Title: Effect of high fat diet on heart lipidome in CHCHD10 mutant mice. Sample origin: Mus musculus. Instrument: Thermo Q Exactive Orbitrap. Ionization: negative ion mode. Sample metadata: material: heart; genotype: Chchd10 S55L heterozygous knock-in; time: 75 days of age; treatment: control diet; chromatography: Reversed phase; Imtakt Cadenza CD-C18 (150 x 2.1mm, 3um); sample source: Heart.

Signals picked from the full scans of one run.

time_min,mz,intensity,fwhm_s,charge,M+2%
1.99,543.062,4.0e5,6,-,-
1.99,336.092,4.0e5,6,-,-
1.99,521.033,3.9e5,6,-,-
1.99,259.940,3.8e5,8,-,-
1.99,411.993,3.5e5,5,-,-
1.99,718.030,3.3e5,5,-,-
1.99,420.125,3.3e5,6,-,-
1.99,630.122,3.2e5,6,-,-
1.99,471.987,3.2e5,7,-,-
1.99,539.005,3.1e5,5,-,-
1.99,662.023,3.1e5,5,-,-
1.99,517.937,2.9e5,7,-,-
1.99,503.977,2.9e5,5,-,-
1.99,452.138,2.9e5,7,-,-
1.99,498.032,2.8e5,6,-,-
1.99,347.071,2.7e5,6,-,-
1.99,668.078,2.7e5,3,-,-
1.99,737.935,2.6e5,5,-,-
1.99,565.046,2.6e5,7,-,-
1.99,684.004,2.6e5,5,-,-
1.99,491.980,2.5e5,6,-,-
1.99,413.143,2.4e5,6,-,-
1.99,412.159,2.2e5,8,-,-
1.99,527.088,2.2e5,3,-,-
1.99,520.060,2.2e5,7,-,-
1.99,775.890,2.2e5,5,-,-
1.99,594.062,2.2e5,5,-,-
1.99,603.002,2.1e5,8,-,-
1.99,243.966,2.1e5,7,-,-
1.99,493.053,2.1e5,8,1,-
1.99,471.003,2.0e5,8,-,-
1.99,311.014,2.0e5,7,-,-
1.99,666.949,2.0e5,5,-,-
1.99,504.087,2.0e5,7,-,-
1.99,462.059,1.8e5,6,-,-
1.99,434.996,1.8e5,7,-,-
1.99,755.985,1.8e5,5,-,-
1.99,225.062,1.8e5,9,-,-
1.99,345.098,1.7e5,6,-,-
1.99,740.012,1.7e5,6,-,-
1.99,371.132,1.7e5,6,-,-
1.99,599.070,1.6e5,6,-,-
1.99,501.963,1.6e5,6,-,-
1.99,597.924,1.6e5,6,-,-
1.99,323.060,1.6e5,5,-,-
1.99,333.977,1.6e5,8,-,-
1.99,348.970,1.4e5,7,-,-
1.99,327.030,1.4e5,5,-,-
1.99,403.048,1.4e5,5,-,-
1.99,706.033,1.4e5,6,-,-
1.99,354.027,1.2e5,8,-,-
1.99,511.161,1.1e5,5,-,-
1.99,777.887,7.4e4,7,-,-
1.99,252.055,6.4e4,10,-,-
2.01,293.050,6.0e5,7,-,-
2.01,268.071,5.4e5,8,-,-
2.01,514.006,4.1e5,6,-,-
2.01,452.083,3.9e5,7,-,-
2.01,389.132,3.6e5,6,-,-
2.01,362.121,3.6e5,7,-,-
2.01,385.148,3.1e5,7,-,-
2.01,535.155,3.0e5,6,-,-
2.01,398.143,2.9e5,6,-,-
2.01,680.074,2.6e5,5,-,-
2.01,365.050,2.2e5,7,-,-
2.01,455.030,2.1e5,6,-,-
2.01,407.099,2.0e5,6,-,-
2.01,295.001,2.0e5,10,-,-
2.01,702.056,1.9e5,6,-,-
2.01,306.058,1.9e5,6,-,-
2.01,573.110,1.8e5,6,-,-
2.01,348.105,1.8e5,6,-,-
2.01,315.072,1.7e5,7,-,-
2.01,296.021,1.6e5,7,-,-
2.01,260.072,1.6e5,5,-,-
2.01,583.096,1.6e5,5,-,-
2.01,523.158,1.5e5,5,-,-
2.01,451.099,1.3e5,8,-,-
2.01,505.974,1.2e5,5,-,-
2.01,585.882,1.2e5,6,-,-
2.01,502.984,1.2e5,6,-,-
2.01,403.006,1.1e5,10,-,-
2.01,547.967,1.1e5,8,-,-
2.03,319.078,2.1e5,8,-,-
2.03,395.132,2.0e5,3,-,-
2.03,310.078,1.8e5,6,-,-
2.03,334.075,1.5e5,5,-,-
2.03,236.478,1.3e5,7,-,-
2.03,298.002,1.2e5,3,-,-
2.03,209.067,1.2e5,6,-,-
2.05,298.024,6.3e5,8,1,-
2.05,208.986,4.6e5,9,1,38
2.05,265.019,2.2e5,6,-,-
2.05,228.064,1.6e5,8,-,-
2.05,320.062,1.6e5,5,1,-
2.05,302.053,1.4e5,5,-,-
2.05,292.067,1.2e5,3,-,-
2.05,248.040,1.2e5,6,-,-
2.05,390.116,9.1e4,6,-,-
2.05,280.011,7.6e4,8,-,-
2.05,283.069,7.6e4,6,-,-
2.05,337.089,7.4e4,5,-,-
2.07,269.088,3.9e5,9,-,-
2.07,276.041,1.4e5,7,-,-
2.07,312.130,9.8e4,3,-,-
2.07,248.925,7.8e4,8,-,-
2.07,338.073,7.6e4,6,-,-
2.07,237.062,7.5e4,5,-,-
2.07,305.066,6.7e4,17,-,-
2.07,348.061,6.2e4,14,-,-
2.07,229.156,6.0e4,8,-,-
2.07,253.093,5.5e4,7,-,-
2.07,295.067,5.3e4,3,-,-
2.09,219.015,3.2e5,26,-,-
2.09,247.063,1.9e5,5,-,-
2.09,273.050,1.2e5,7,-,-
2.11,277.074,4.2e5,7,-,-
2.11,236.021,3.3e5,8,-,-
2.11,364.107,3.1e5,6,-,-
2.11,395.061,2.8e5,7,1,-
2.11,258.050,1.9e5,7,-,-
2.11,357.106,1.9e5,11,-,-
2.11,379.088,1.7e5,6,-,-
2.11,231.032,1.4e5,7,-,-
2.11,274.034,1.3e5,7,-,-
2.11,366.051,9.2e4,8,-,-
2.11,257.076,9.0e4,6,-,-
2.11,392.120,8.6e4,6,-,-
2.11,289.038,8.4e4,5,-,-
2.11,587.099,7.3e4,11,-,-
2.11,311.990,7.0e4,5,-,-
2.11,342.088,6.9e4,9,-,-
2.11,363.111,6.7e4,5,-,-
2.11,309.047,6.0e4,6,-,-
2.11,216.069,5.1e4,6,-,-
2.11,365.091,4.6e4,6,-,-
2.11,560.081,4.5e4,13,-,-
2.13,201.038,1.8e5,7,-,-
2.13,276.078,1.1e5,7,1,-
2.13,611.146,1.0e5,41,-,-
2.13,665.070,8.4e4,21,-,-
2.13,221.012,6.8e4,9,-,-
2.15,359.125,1.8e5,11,1,-
2.15,391.117,8.4e4,7,-,-
2.15,402.138,8.2e4,8,-,-
2.15,331.085,7.6e4,7,-,-
2.15,263.009,5.2e4,5,-,-
2.17,277.123,5.2e5,8,1,5
2.17,279.072,6.9e4,8,-,-
2.19,323.099,4.9e5,8,1,-
2.19,269.044,4.0e5,9,1,33
2.19,355.111,1.4e5,8,-,-
2.19,367.155,7.8e4,9,-,-
2.19,409.166,7.6e4,8,-,-
2.19,315.097,7.3e4,8,-,-
2.19,319.133,4.9e4,8,-,-
2.21,233.067,1.2e5,12,-,-
2.23,444.149,6.7e4,8,-,-
2.25,298.943,7.4e4,7,-,-
2.25,329.191,7.2e4,7,-,-
2.27,443.147,8.8e4,11,-,-
2.29,659.396,5.6e4,8,1,-
2.37,329.115,1.6e5,10,1,-
2.41,341.115,5.0e4,11,-,-
2.45,464.183,5.0e4,23,1,-
2.47,201.114,6.2e4,10,-,-
2.59,242.177,4.6e5,9,1,-
2.59,313.120,2.0e5,27,1,-
2.59,497.169,7.6e4,19,1,-
2.65,447.135,1.7e5,10,1,-
2.69,449.152,4.7e4,10,-,-
2.71,329.234,9.9e4,10,1,-
2.95,267.115,4.9e4,10,1,-
3.04,432.179,6.1e4,10,1,-
3.08,254.016,4.7e4,45,-,-
3.18,581.242,1.2e5,12,1,9
3.28,488.239,8.5e4,11,1,-
3.28,375.164,6.0e4,16,-,-
3.30,410.222,4.6e5,7,1,32
3.30,785.476,1.9e5,7,1,38
3.30,499.261,1.5e5,10,1,-
3.30,464.277,1.3e5,10,1,-
3.30,472.223,5.0e4,10,1,-
3.42,333.154,2.0e5,17,1,5
3.46,329.048,3.2e5,9,1,8
3.46,375.053,1.3e5,9,1,6
3.46,392.044,8.2e4,9,1,8
3.46,365.024,8.0e4,9,1,34
3.54,581.242,2.4e5,11,1,7
3.77,431.185,4.1e5,9,1,4
3.77,448.175,2.0e5,9,1,5
3.77,421.156,1.8e5,9,1,31
3.93,297.154,5.0e5,18,1,6
3.95,265.148,5.5e5,9,1,4
3.95,350.126,6.6e4,9,1,-
3.97,537.242,5.0e4,11,1,-
4.14,269.213,4.9e4,20,1,-
4.16,390.241,8.9e4,9,1,-
4.26,643.291,2.4e5,10,1,9
4.28,581.242,9.3e4,9,1,10
4.30,590.251,6.1e4,10,1,-
4.42,586.316,1.1e5,11,1,-
4.44,704.269,1.4e5,10,1,-
4.44,749.248,1.2e5,8,1,7
4.44,703.251,7.8e4,10,-,-
4.44,677.248,5.6e4,10,1,34
4.46,687.277,4.4e5,10,1,7
4.46,739.249,1.4e5,10,1,6
4.46,755.265,1.1e5,10,1,-
4.46,719.214,7.3e4,8,1,51
4.46,817.235,7.1e4,10,1,-
4.46,787.202,4.8e4,7,-,-
4.46,1239.587,4.8e4,7,1,-
4.50,379.157,9.9e4,15,-,-
4.50,239.166,5.2e4,8,-,-
4.52,544.269,1.3e5,11,1,-
4.52,396.147,1.2e5,13,1,-
4.56,481.258,6.8e4,10,1,-
4.58,309.175,1.4e5,9,1,-
4.58,663.276,6.4e4,7,1,-
4.60,279.164,1.1e5,10,1,-
4.60,215.165,6.0e4,9,1,-
4.62,520.269,1.4e5,9,1,-
4.62,555.274,7.6e4,9,1,-
4.62,498.264,6.6e4,9,1,-
4.64,481.203,1.2e5,9,1,6
4.66,645.306,1.1e5,10,1,10
4.70,570.285,5.5e4,10,1,-
4.75,562.316,1.2e5,15,1,7
4.83,531.274,7.2e4,9,1,-
4.89,353.201,8.7e4,10,1,4
4.93,563.257,1.4e5,12,1,-
4.97,575.261,5.8e4,8,1,-
4.99,271.228,8.3e4,17,-,-
4.99,460.329,6.5e4,13,1,-
5.01,538.316,4.9e5,8,1,5
5.01,512.300,1.9e5,8,1,-
5.01,689.293,9.0e4,8,1,-
5.01,474.263,4.6e4,11,1,-
5.03,680.319,5.5e5,8,1,9
5.03,629.321,3.1e5,8,1,8
5.03,664.303,2.3e5,8,1,7
5.03,602.303,1.9e5,8,1,35
5.03,552.310,1.8e5,8,1,-
5.03,748.306,1.6e5,8,1,-
5.03,742.291,1.1e5,8,1,-
5.03,732.290,1.0e5,7,1,-
5.03,696.292,8.5e4,8,-,-
5.03,758.261,8.0e4,8,1,80
5.03,1179.664,5.8e4,7,1,-
5.03,764.281,4.5e4,8,-,-
5.05,485.069,1.2e5,7,1,-
5.05,697.312,8.1e4,8,1,-
5.05,810.277,6.4e4,8,1,-
5.05,397.227,6.1e4,8,1,-
5.05,670.290,5.7e4,8,1,40
5.07,546.284,5.1e4,11,1,-
5.09,645.305,2.2e5,10,1,9
5.09,386.238,1.5e5,8,1,-
5.11,241.181,4.7e4,11,1,-
5.15,570.284,2.8e5,11,1,-
5.19,653.302,3.0e5,8,1,-
5.19,410.162,1.4e5,19,1,-
5.19,393.172,1.2e5,19,1,-
5.23,640.302,2.1e5,9,1,-
5.23,295.228,2.0e5,11,1,-
5.23,303.233,9.6e4,7,1,-
5.23,646.288,7.2e4,8,-,-
5.23,850.470,7.2e4,7,-,-
5.23,734.261,6.9e4,8,-,-
5.23,475.289,6.6e4,21,-,-
5.23,802.248,6.1e4,7,-,-
5.23,1091.611,5.6e4,6,1,-
5.23,670.208,4.9e4,7,-,-
5.23,1166.992,4.9e4,32,-,-
5.23,327.233,4.6e4,7,-,-
5.25,656.319,6.1e5,8,1,8
5.25,1067.611,4.0e5,6,1,19
5.25,605.321,3.3e5,8,1,5
5.25,609.257,2.9e5,8,1,-
5.25,1049.564,2.8e5,6,1,19
5.25,660.254,2.7e5,8,1,-
5.25,622.255,2.7e5,7,1,-
5.25,528.309,2.5e5,8,1,-
5.25,578.302,2.1e5,8,1,36
5.25,654.237,1.6e5,8,1,-
5.25,608.239,1.4e5,8,-,-
5.25,1071.547,1.4e5,6,1,-
5.25,323.190,1.4e5,7,1,-
5.25,722.223,1.1e5,8,1,-
5.25,450.263,1.1e5,7,-,-
5.25,389.216,9.8e4,34,-,-
5.25,672.292,9.4e4,11,-,-
5.25,708.289,8.7e4,9,-,-
5.25,672.208,8.5e4,8,1,-
5.25,676.227,7.9e4,8,-,-
5.25,673.311,7.3e4,9,-,-
5.25,786.276,6.8e4,7,-,-
5.25,868.518,6.7e4,6,-,-
5.25,736.261,6.2e4,9,1,-
5.25,1131.663,6.2e4,11,1,-
5.25,625.230,5.7e4,8,-,-
5.25,872.452,5.4e4,7,-,-
5.25,733.258,5.3e4,5,-,-
5.25,677.243,5.0e4,6,-,-
5.25,712.224,5.0e4,8,-,-
5.25,225.041,4.9e4,40,-,-
5.25,478.294,4.8e4,7,-,-
5.27,644.237,1.8e5,8,1,-
5.27,724.306,1.4e5,11,1,-
5.27,718.291,1.1e5,8,1,-
5.27,582.237,1.0e5,8,1,45
5.27,640.327,1.0e5,7,1,-
5.27,1135.598,8.6e4,7,1,-
5.27,624.203,8.0e4,8,1,-
5.27,728.241,6.3e4,8,1,-
5.27,740.280,6.2e4,6,-,-
5.27,669.203,5.3e4,6,-,-
5.29,293.177,2.9e5,35,1,-
5.31,611.314,8.0e4,10,-,-
5.31,298.247,5.4e4,13,-,-
5.33,486.344,1.9e5,13,1,-
5.33,606.303,5.4e4,9,-,-
5.34,279.233,7.8e4,9,-,-
5.34,1107.663,7.4e4,10,1,-
5.34,950.627,6.3e4,10,-,-
5.34,343.228,6.2e4,7,-,-
5.36,554.302,6.1e5,8,1,28
5.36,1083.663,5.7e5,6,1,19
5.36,616.302,4.5e5,8,1,-
5.36,694.289,2.7e5,7,1,-
5.36,648.292,2.7e5,8,-,-
5.36,241.181,1.8e5,8,1,-
5.36,684.289,1.8e5,8,1,-
5.36,1151.650,1.8e5,6,1,-
5.36,712.261,1.5e5,7,1,30
5.36,565.274,1.5e5,9,1,-
5.36,533.289,1.5e5,8,1,-
5.36,716.280,1.2e5,8,-,-
5.36,622.288,1.0e5,8,-,-
5.36,768.293,9.6e4,8,1,-
5.36,778.249,9.1e4,8,-,-
5.36,709.256,8.7e4,8,-,-
5.36,717.297,7.7e4,10,-,-
5.36,752.276,7.6e4,7,-,-
5.36,608.358,6.9e4,6,-,-
5.36,780.248,6.6e4,6,-,-
5.36,231.087,6.4e4,26,-,-
5.36,1219.638,6.2e4,6,-,-
5.36,1135.633,6.1e4,5,-,-
5.36,689.292,5.9e4,10,-,-
5.36,701.279,5.6e4,8,-,-
5.36,846.236,5.6e4,6,-,-
5.36,624.287,5.5e4,6,-,-
5.36,830.502,5.1e4,5,-,-
5.36,674.261,5.0e4,6,-,-
5.38,700.306,4.3e5,8,1,10
5.38,297.243,2.8e5,15,-,-
5.38,1043.611,2.6e5,9,1,20
5.38,649.310,2.1e5,8,1,-
5.38,710.261,1.6e5,9,-,-
5.38,233.155,1.3e5,129,-,-
5.38,762.276,1.2e5,10,1,-
5.38,844.518,1.2e5,8,1,-
5.38,1100.653,1.1e5,6,1,-
5.38,690.276,7.1e4,7,-,-
5.38,1168.637,6.8e4,5,-,-
5.38,858.533,6.2e4,6,-,-
5.38,830.263,6.0e4,9,-,-
5.38,784.267,5.2e4,8,-,-
5.38,678.311,5.1e4,7,-,-
5.38,705.410,4.7e4,6,-,-
5.40,557.287,1.9e5,7,1,-
5.40,1566.965,9.0e4,51,-,-
5.40,1111.598,6.2e4,9,-,-
5.40,556.326,6.0e4,5,-,-
5.40,665.378,5.3e4,7,-,-
5.42,1019.612,3.0e5,6,1,23
5.42,654.341,6.6e4,7,-,-
5.42,1087.598,6.5e4,6,-,-
5.42,682.334,6.0e4,6,-,-
5.44,647.321,4.9e5,7,1,-
5.44,598.256,1.2e5,7,1,-
5.44,630.237,1.1e5,7,1,-
5.44,1025.565,7.8e4,6,-,-
5.44,303.233,6.8e4,6,-,-
5.44,433.236,5.8e4,9,-,-
5.44,1047.546,4.9e4,4,-,-
5.46,450.263,5.9e5,8,1,-
5.46,585.257,2.5e5,8,1,-
5.46,636.254,2.1e5,7,1,17
5.46,620.237,1.1e5,7,1,-
5.46,1001.565,8.5e4,6,1,-
5.46,584.239,8.5e4,8,-,-
5.46,558.237,8.0e4,7,-,-
5.46,698.225,7.1e4,6,1,-
5.46,616.326,6.9e4,6,-,-
5.46,652.227,4.9e4,7,-,-
5.46,596.334,4.6e4,8,-,-
5.48,367.216,9.8e4,8,-,-
